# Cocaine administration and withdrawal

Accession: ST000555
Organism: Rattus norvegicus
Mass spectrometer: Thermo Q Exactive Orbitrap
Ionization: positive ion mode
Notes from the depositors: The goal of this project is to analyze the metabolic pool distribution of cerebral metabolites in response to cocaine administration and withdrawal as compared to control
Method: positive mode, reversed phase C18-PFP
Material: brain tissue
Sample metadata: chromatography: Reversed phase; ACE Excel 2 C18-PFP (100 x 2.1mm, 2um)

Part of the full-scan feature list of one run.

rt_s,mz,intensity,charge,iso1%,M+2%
54,102.2,1.9e5,-,-,-
54,278.1,9.9e5,1,15,4
54,160.2,3.9e5,1,14,-
54,219.2,1.9e5,1,16,-
55,136.1,3.0e5,1,15,-
56,174.1,8.2e5,1,8,-
56,666.8,4.2e5,-,-,-
57,784.0,1.6e6,1,33,6
57,207.1,1.7e5,1,20,-
57,234.9,1.7e6,1,13,1
58,118.1,3.5e7,1,5,1
58,177.9,1.8e5,1,23,-
58,234.2,2.9e5,-,-,-
58,146.1,1.1e6,1,8,-
58,244.0,6.4e5,1,10,-
58,486.9,2.0e5,1,28,-
61,130.1,1.0e6,1,9,-
61,113.1,6.3e5,-,-,-
61,104.2,4.8e5,-,-,-
61,217.2,2.5e5,1,15,-
62,189.1,2.6e5,1,12,-
62,324.0,2.7e5,1,14,-
62,245.1,1.9e5,1,15,25
63,846.0,1.1e6,1,37,11
63,828.9,7.5e5,1,32,10
64,256.2,1.9e5,1,10,-
64,170.1,8.5e6,1,8,1
64,998.1,3.5e5,1,48,7
64,338.8,1.7e5,1,21,3
65,91.1,2.8e5,-,-,-
65,130.2,2.1e5,-,-,-
66,336.8,6.0e5,1,15,-
66,504.4,3.5e5,-,-,-
66,672.3,3.1e5,-,-,-
66,176.0,2.8e5,-,-,-
66,124.1,1.4e6,1,9,-
66,488.6,2.1e5,-,-,-
67,153.1,2.1e7,1,7,5
67,304.8,2.1e5,1,17,10
67,150.1,1.1e7,1,6,-
